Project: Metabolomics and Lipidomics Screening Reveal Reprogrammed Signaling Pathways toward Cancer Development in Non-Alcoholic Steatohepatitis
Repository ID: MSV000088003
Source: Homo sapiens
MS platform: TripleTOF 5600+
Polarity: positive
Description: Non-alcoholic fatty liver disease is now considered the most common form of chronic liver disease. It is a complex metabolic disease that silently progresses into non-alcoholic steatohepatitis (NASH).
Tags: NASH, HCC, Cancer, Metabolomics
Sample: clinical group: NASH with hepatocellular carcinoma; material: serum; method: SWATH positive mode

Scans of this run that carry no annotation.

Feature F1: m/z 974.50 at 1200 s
692.3779 | 60.1 / 713.4993 | 63.5 / 952.7034 | 52.4 / 955.5738 | 58.3 / 958.1337 | 58.4 / 958.6024 | 76.0 / 960.1535 | 85.1 / 962.5683 | 100.0 / 967.5640 | 53.3 / 970.5941 | 58.8

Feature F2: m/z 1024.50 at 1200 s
1001.6353 | 82.7 / 1003.6266 | 52.5 / 1004.8602 | 47.8 / 1005.6225 | 100.0 / 1006.6248 | 43.0 / 1007.4599 | 52.4 / 1008.0896 | 67.0 / 1010.7333 | 57.4 / 1013.0353 | 38.4 / 1019.6874 | 52.8

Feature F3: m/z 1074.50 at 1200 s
1051.7329 | 53.6 / 1054.5365 | 48.3 / 1057.7212 | 100.0 / 1060.7264 | 59.7 / 1061.6635 | 56.6 / 1065.6486 | 51.4 / 1067.5378 | 49.1 / 1067.6249 | 43.6 / 1070.5802 | 92.4 / 1071.5322 | 67.9

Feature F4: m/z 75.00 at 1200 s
53.0020 | 17.3 / 53.0383 | 9.0 / 55.0540 | 6.3 / 58.0279 | 8.9 / 59.0496 | 100.0 / 60.0513 | 6.6 / 60.0806 | 7.8 / 61.0277 | 12.7 / 69.0446 | 28.8 / 70.0650 | 4.8

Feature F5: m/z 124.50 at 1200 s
58.0657 | 73.9 / 59.0487 | 57.3 / 59.0725 | 26.8 / 65.0390 | 49.9 / 73.0641 | 41.5 / 91.0534 | 22.0 / 103.0579 | 20.4 / 118.0864 | 100.0 / 121.0289 | 45.1 / 122.0985 | 22.8

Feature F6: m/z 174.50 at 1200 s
73.0635 | 15.0 / 77.0380 | 15.4 / 107.0502 | 15.0 / 135.0427 | 22.8 / 135.1067 | 21.0 / 149.0221 | 70.5 / 158.1524 | 100.0 / 159.1555 | 16.4 / 162.1111 | 15.9 / 163.0375 | 16.9

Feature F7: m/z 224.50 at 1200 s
129.0656 | 20.0 / 149.0232 | 100.0 / 150.0266 | 18.9 / 159.0653 | 22.3 / 177.1256 | 16.9 / 205.1580 | 84.8 / 206.1600 | 20.8 / 217.1061 | 18.3 / 219.1782 | 19.6 / 220.1831 | 34.0

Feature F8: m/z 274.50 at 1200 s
57.0702 | 3.3 / 74.0965 | 2.8 / 121.0289 | 3.9 / 149.0246 | 100.0 / 150.0268 | 12.3 / 201.0485 | 1.5 / 205.0867 | 5.8 / 256.3015 | 4.2 / 261.1295 | 1.4 / 270.2823 | 2.0

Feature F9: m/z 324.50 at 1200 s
147.0812 | 35.7 / 197.9267 | 59.4 / 211.2037 | 54.6 / 281.2483 | 61.9 / 285.2440 | 100.0 / 300.3532 | 41.5 / 301.1420 | 55.0 / 303.2558 | 36.9 / 304.3003 | 36.7 / 317.1159 | 66.4

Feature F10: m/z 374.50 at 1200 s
149.0246 | 100.0 / 199.9257 | 77.4 / 201.9219 | 29.5 / 331.2638 | 46.4 / 349.2754 | 35.4 / 351.9342 | 41.1 / 355.0735 | 34.7 / 368.3168 | 27.1 / 370.2987 | 38.5 / 371.3013 | 37.0

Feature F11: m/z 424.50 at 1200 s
271.1551 | 58.4 / 371.2845 | 55.0 / 389.3479 | 87.9 / 397.2975 | 93.0 / 401.3028 | 59.8 / 405.3235 | 75.2 / 406.2704 | 73.6 / 413.2633 | 50.3 / 413.3395 | 100.0 / 419.3142 | 95.8

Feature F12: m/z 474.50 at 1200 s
341.0196 | 37.3 / 429.3376 | 38.7 / 441.3232 | 46.3 / 445.1194 | 53.2 / 445.3330 | 38.3 / 447.3478 | 41.7 / 449.3633 | 39.2 / 463.3423 | 82.2 / 466.3308 | 100.0 / 467.3600 | 51.0

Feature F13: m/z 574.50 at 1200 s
184.0718 | 27.4 / 473.3175 | 27.4 / 550.3834 | 100.0 / 550.6221 | 24.2 / 551.3854 | 70.3 / 559.4719 | 47.6 / 560.4764 | 23.6 / 562.3243 | 54.9 / 567.3353 | 49.3 / 568.3564 | 22.8

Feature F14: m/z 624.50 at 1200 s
355.0694 | 68.4 / 610.1816 | 100.0 / 611.1847 | 70.5 / 611.3582 | 38.3 / 612.1825 | 45.4 / 615.4351 | 80.2 / 616.4385 | 33.5 / 617.4389 | 63.7 / 619.4814 | 42.4 / 621.4037 | 36.2

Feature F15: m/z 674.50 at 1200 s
184.0733 | 100.0 / 503.3120 | 13.1 / 653.4409 | 17.5 / 655.3814 | 18.6 / 656.4917 | 40.7 / 657.4928 | 22.5 / 658.4940 | 13.1 / 661.4235 | 16.3 / 665.4200 | 37.5 / 666.4462 | 29.4

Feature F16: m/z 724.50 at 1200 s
184.0740 | 49.1 / 701.5664 | 32.4 / 702.5624 | 36.7 / 709.4495 | 85.7 / 710.4627 | 30.2 / 711.4575 | 32.4 / 713.5039 | 100.0 / 714.5027 | 56.6 / 715.5035 | 35.4 / 717.5500 | 24.1

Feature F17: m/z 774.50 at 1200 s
184.0740 | 20.5 / 753.4721 | 100.0 / 754.4753 | 43.7 / 755.4929 | 32.6 / 758.2248 | 40.1 / 759.2288 | 25.0 / 759.5352 | 22.8 / 760.2233 | 29.2 / 766.5560 | 27.6 / 767.4957 | 31.6

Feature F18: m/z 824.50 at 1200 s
184.0743 | 100.0 / 802.5951 | 67.7 / 803.4592 | 62.7 / 804.5834 | 84.6 / 810.5661 | 93.8 / 811.5359 | 62.6 / 815.6121 | 85.4 / 816.6204 | 95.7 / 820.5998 | 63.3 / 821.5908 | 58.3

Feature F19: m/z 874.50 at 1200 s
599.5064 | 40.0 / 603.5333 | 45.8 / 623.4999 | 36.0 / 855.5786 | 40.7 / 863.3190 | 50.5 / 864.6291 | 100.0 / 865.6270 | 53.4 / 866.6273 | 61.9 / 868.5299 | 68.6 / 869.5525 | 83.7

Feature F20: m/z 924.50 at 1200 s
627.5316 | 98.7 / 628.5402 | 47.8 / 690.3834 | 51.5 / 752.3348 | 55.6 / 906.6695 | 100.0 / 907.6749 | 90.8 / 909.5397 | 53.8 / 910.2368 | 72.4 / 912.5270 | 46.3 / 922.0155 | 61.7

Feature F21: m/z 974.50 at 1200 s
618.4478 | 48.2 / 904.1942 | 54.7 / 956.1889 | 63.6 / 957.5480 | 52.1 / 958.1528 | 100.0 / 958.5764 | 50.0 / 961.5201 | 50.0 / 962.1595 | 92.3 / 967.6078 | 50.2 / 970.5571 | 54.5

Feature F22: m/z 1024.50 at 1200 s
1003.6011 | 99.3 / 1005.5766 | 53.4 / 1008.9982 | 64.2 / 1009.5593 | 84.9 / 1010.7162 | 74.8 / 1017.7057 | 100.0 / 1018.5844 | 56.9 / 1021.5563 | 71.5 / 1022.4584 | 53.9 / 1022.7309 | 78.9

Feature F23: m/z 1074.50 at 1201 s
562.3069 | 100.0 / 713.5030 | 95.5 / 1053.6362 | 82.5 / 1055.6337 | 74.8 / 1057.0236 | 74.2 / 1058.6484 | 74.2 / 1066.7391 | 66.3 / 1067.6157 | 66.7 / 1069.1344 | 66.3 / 1070.5795 | 66.4

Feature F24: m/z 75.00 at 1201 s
53.0019 | 13.7 / 53.0384 | 8.1 / 57.0597 | 5.6 / 58.0381 | 6.4 / 59.0490 | 100.0 / 60.0489 | 7.5 / 60.0783 | 10.1 / 61.0320 | 8.7 / 69.0419 | 19.6 / 72.0434 | 5.9

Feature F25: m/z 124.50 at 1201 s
58.0641 | 68.2 / 59.0481 | 81.4 / 65.0381 | 83.6 / 73.0642 | 40.1 / 77.0342 | 36.9 / 91.0526 | 26.1 / 108.0781 | 32.0 / 118.0862 | 100.0 / 121.0275 | 46.6 / 122.0919 | 44.4

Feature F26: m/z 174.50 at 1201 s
73.0653 | 26.1 / 135.0461 | 19.5 / 135.1025 | 20.5 / 149.0226 | 55.3 / 149.1221 | 18.3 / 158.1554 | 100.0 / 162.1112 | 24.0 / 163.0403 | 26.1 / 170.0974 | 16.9 / 171.1497 | 16.6

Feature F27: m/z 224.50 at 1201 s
77.0389 | 14.2 / 145.1006 | 16.3 / 149.0233 | 100.0 / 159.0634 | 19.0 / 161.1019 | 17.2 / 195.1281 | 13.6 / 205.1586 | 72.1 / 207.1608 | 18.0 / 217.1096 | 17.2 / 220.1811 | 25.2

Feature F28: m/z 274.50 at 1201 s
57.0706 | 3.4 / 74.0969 | 2.6 / 121.0282 | 3.8 / 149.0242 | 100.0 / 150.0275 | 11.9 / 201.0481 | 2.4 / 205.0869 | 5.3 / 251.2005 | 1.7 / 256.2979 | 4.6 / 270.2813 | 3.0

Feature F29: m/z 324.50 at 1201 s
147.0791 | 29.4 / 197.9270 | 88.3 / 211.2048 | 40.8 / 285.2413 | 100.0 / 301.1368 | 36.8 / 303.2528 | 29.0 / 304.2982 | 35.1 / 317.1130 | 41.3 / 321.2370 | 38.4 / 321.9040 | 29.3

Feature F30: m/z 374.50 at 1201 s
96.9502 | 35.5 / 124.9814 | 23.7 / 149.0236 | 100.0 / 163.0752 | 22.0 / 197.9294 | 22.9 / 199.9258 | 78.1 / 201.9208 | 28.0 / 331.2625 | 41.5 / 351.9342 | 22.7 / 355.0762 | 21.9

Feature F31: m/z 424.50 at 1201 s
271.1539 | 74.4 / 371.3003 | 79.7 / 373.2855 | 79.9 / 389.3363 | 78.8 / 397.2930 | 100.0 / 401.3386 | 77.2 / 406.2708 | 83.6 / 413.3370 | 93.3 / 417.2975 | 75.5 / 419.3153 | 77.3

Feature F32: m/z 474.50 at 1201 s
341.0198 | 43.9 / 429.0884 | 40.0 / 441.3211 | 34.5 / 445.1199 | 48.6 / 445.3289 | 43.6 / 447.3493 | 37.9 / 449.3569 | 45.5 / 463.3365 | 68.5 / 466.3291 | 100.0 / 467.3402 | 52.1

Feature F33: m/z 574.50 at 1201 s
184.0714 | 33.2 / 550.3862 | 100.0 / 550.6163 | 40.7 / 551.3849 | 79.6 / 552.3935 | 33.9 / 559.4713 | 54.6 / 561.4827 | 30.6 / 562.3259 | 55.3 / 563.3266 | 33.2 / 567.3306 | 65.0

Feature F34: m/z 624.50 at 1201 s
355.0703 | 69.9 / 610.1890 | 100.0 / 611.1855 | 70.5 / 611.3556 | 58.2 / 612.1782 | 53.3 / 615.4409 | 80.8 / 616.4448 | 45.8 / 617.4427 | 46.6 / 619.4819 | 49.8 / 621.3974 | 51.5

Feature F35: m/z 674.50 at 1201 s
184.0733 | 100.0 / 651.4422 | 10.7 / 653.4418 | 12.7 / 655.3969 | 18.5 / 656.4919 | 33.1 / 657.4871 | 14.2 / 661.4235 | 13.8 / 665.4264 | 42.2 / 666.4380 | 28.4 / 667.4114 | 15.7

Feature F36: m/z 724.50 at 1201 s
184.0742 | 48.5 / 701.5577 | 40.9 / 702.5478 | 23.8 / 709.4529 | 86.0 / 710.4547 | 40.2 / 713.5018 | 100.0 / 714.5046 | 41.3 / 717.5391 | 24.8 / 718.5495 | 24.1 / 722.5112 | 23.3

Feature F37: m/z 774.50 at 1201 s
184.0738 | 33.4 / 753.4738 | 100.0 / 754.4758 | 61.5 / 756.4960 | 28.3 / 758.2180 | 50.1 / 758.5662 | 23.5 / 759.2186 | 28.9 / 760.2178 | 29.5 / 760.5410 | 44.8 / 767.4913 | 40.4

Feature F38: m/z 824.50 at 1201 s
184.0739 | 80.9 / 800.5864 | 47.3 / 802.5961 | 84.5 / 803.5024 | 56.4 / 805.5349 | 47.4 / 810.5412 | 61.5 / 816.6348 | 62.1 / 817.6473 | 46.6 / 820.5928 | 100.0 / 821.5966 | 49.1

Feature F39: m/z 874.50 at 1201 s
599.5117 | 39.5 / 600.4966 | 50.0 / 853.5590 | 38.8 / 855.5369 | 83.1 / 857.5480 | 70.6 / 859.5657 | 44.8 / 864.6218 | 100.0 / 867.5153 | 43.2 / 868.5129 | 47.3 / 869.4979 | 44.9

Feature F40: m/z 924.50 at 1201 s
627.5339 | 65.9 / 713.5021 | 38.4 / 900.5486 | 41.4 / 902.5589 | 52.1 / 906.6782 | 100.0 / 908.6826 | 51.0 / 909.6592 | 38.7 / 912.6082 | 40.4 / 922.0215 | 45.0 / 922.6685 | 52.7

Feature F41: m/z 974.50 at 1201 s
898.2084 | 78.4 / 951.4859 | 51.3 / 952.6891 | 100.0 / 953.6019 | 51.6 / 960.1566 | 62.6 / 961.5759 | 62.5 / 962.1569 | 49.1 / 965.7361 | 59.6 / 967.5071 | 65.1 / 971.6149 | 52.1

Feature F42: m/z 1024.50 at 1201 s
1000.8509 | 100.0 / 1001.1215 | 85.7 / 1001.5627 | 79.1 / 1002.5932 | 86.5 / 1004.5830 | 54.3 / 1010.9087 | 57.4 / 1011.6625 | 72.5 / 1012.5707 | 57.5 / 1020.2382 | 54.5 / 1021.5828 | 79.7

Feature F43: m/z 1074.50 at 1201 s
946.1678 | 41.8 / 1057.5345 | 100.0 / 1058.8438 | 58.5 / 1060.0389 | 46.9 / 1061.6196 | 44.3 / 1065.5406 | 58.7 / 1067.6141 | 50.1 / 1068.6130 | 68.3 / 1069.6248 | 53.4 / 1069.7250 | 47.1

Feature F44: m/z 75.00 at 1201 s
52.0300 | 5.5 / 53.0007 | 25.2 / 53.0378 | 7.5 / 55.0540 | 5.6 / 59.0480 | 100.0 / 60.0477 | 12.1 / 61.0270 | 13.0 / 67.0440 | 6.4 / 69.0426 | 15.8 / 70.0618 | 8.9

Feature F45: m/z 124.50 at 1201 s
58.0647 | 72.9 / 59.0480 | 64.3 / 59.0716 | 30.1 / 65.0371 | 55.8 / 73.0636 | 30.4 / 91.0537 | 24.3 / 107.0683 | 23.3 / 118.0837 | 100.0 / 121.0284 | 30.7 / 122.0934 | 32.4

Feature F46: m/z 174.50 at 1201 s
73.0652 | 14.9 / 102.0918 | 11.9 / 133.0668 | 13.3 / 135.0470 | 16.9 / 149.0254 | 44.3 / 150.0281 | 12.5 / 158.1548 | 100.0 / 159.1598 | 11.6 / 163.0377 | 11.8 / 163.1274 | 18.0

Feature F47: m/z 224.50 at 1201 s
129.0665 | 13.4 / 145.1002 | 19.7 / 149.0237 | 100.0 / 159.0639 | 18.0 / 177.0579 | 14.3 / 205.1602 | 75.8 / 206.1652 | 18.5 / 207.1689 | 14.0 / 217.1075 | 15.5 / 220.1841 | 31.0

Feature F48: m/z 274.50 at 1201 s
57.0702 | 2.8 / 74.0962 | 2.5 / 121.0277 | 3.4 / 149.0239 | 100.0 / 150.0268 | 21.0 / 201.0455 | 1.9 / 205.0864 | 6.8 / 251.1967 | 1.6 / 256.3007 | 5.6 / 270.2788 | 2.3

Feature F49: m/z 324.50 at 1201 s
96.9495 | 20.1 / 197.9262 | 100.0 / 281.2484 | 22.5 / 285.2422 | 70.1 / 293.8712 | 21.5 / 301.1411 | 22.9 / 304.3000 | 27.2 / 317.1131 | 26.8 / 321.2404 | 26.4 / 321.8994 | 34.0

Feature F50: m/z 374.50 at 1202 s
96.9512 | 24.4 / 149.0235 | 66.2 / 197.9276 | 21.9 / 199.9236 | 100.0 / 201.9204 | 41.5 / 227.1308 | 23.1 / 323.9025 | 25.8 / 331.2641 | 24.3 / 351.9346 | 45.9 / 355.0698 | 28.5

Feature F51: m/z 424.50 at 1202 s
149.0253 | 65.9 / 271.1570 | 65.8 / 291.2351 | 56.5 / 389.3434 | 72.1 / 397.2958 | 58.3 / 403.3497 | 53.7 / 406.2736 | 91.4 / 411.3230 | 66.2 / 413.3399 | 100.0 / 419.3219 | 69.8

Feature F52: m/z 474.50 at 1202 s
341.0158 | 44.3 / 441.3177 | 36.8 / 445.1188 | 42.2 / 445.3275 | 49.7 / 447.3476 | 36.9 / 449.3566 | 34.9 / 463.3301 | 58.5 / 465.3511 | 34.9 / 466.3293 | 100.0 / 467.3232 | 47.0

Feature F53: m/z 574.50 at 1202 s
550.3815 | 100.0 / 550.6279 | 37.9 / 551.3904 | 87.1 / 552.3975 | 33.9 / 559.4703 | 62.6 / 561.4868 | 36.5 / 562.3244 | 53.3 / 563.3367 | 36.6 / 567.3381 | 57.3 / 569.4282 | 33.9

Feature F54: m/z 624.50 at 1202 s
355.0713 | 50.3 / 356.0693 | 28.7 / 600.4714 | 39.1 / 610.1866 | 100.0 / 611.1893 | 55.2 / 612.1812 | 51.0 / 615.4360 | 65.6 / 617.4446 | 40.9 / 619.4908 | 43.8 / 621.3988 | 43.8

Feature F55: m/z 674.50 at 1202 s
184.0727 | 100.0 / 656.4943 | 23.4 / 657.3876 | 9.6 / 657.5020 | 10.9 / 661.4028 | 10.8 / 663.4344 | 14.3 / 664.4434 | 10.8 / 665.4263 | 43.6 / 666.4462 | 21.3 / 668.0741 | 10.1

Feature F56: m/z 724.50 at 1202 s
184.0716 | 58.4 / 701.5634 | 34.8 / 702.5560 | 42.6 / 709.4504 | 94.7 / 710.4487 | 27.9 / 713.4945 | 100.0 / 714.5032 | 54.9 / 715.4933 | 28.0 / 717.5473 | 35.9 / 722.5153 | 31.0

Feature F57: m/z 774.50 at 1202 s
184.0736 | 36.5 / 753.4725 | 100.0 / 755.5016 | 47.7 / 758.2225 | 69.1 / 759.2170 | 56.7 / 759.5150 | 36.7 / 760.2170 | 53.0 / 760.5258 | 36.2 / 766.5254 | 34.7 / 767.4977 | 47.3

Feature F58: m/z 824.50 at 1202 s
184.0719 | 69.2 / 802.5832 | 76.3 / 803.5994 | 83.1 / 804.5753 | 46.7 / 809.5004 | 49.3 / 811.5084 | 100.0 / 815.6397 | 61.0 / 816.5894 | 94.1 / 817.6332 | 76.4 / 820.5900 | 94.4

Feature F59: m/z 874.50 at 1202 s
852.6093 | 37.6 / 855.5482 | 52.8 / 855.6414 | 44.0 / 857.5621 | 46.5 / 864.6311 | 100.0 / 865.6121 | 37.7 / 866.5229 | 39.2 / 869.5416 | 71.0 / 870.5584 | 40.6 / 871.5391 | 40.4

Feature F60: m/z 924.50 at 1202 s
627.5337 | 100.0 / 628.5267 | 53.1 / 796.3203 | 54.9 / 902.5338 | 65.4 / 904.5471 | 54.7 / 906.6683 | 83.1 / 909.6003 | 80.9 / 910.5384 | 75.8 / 914.5309 | 67.6 / 922.0104 | 52.2
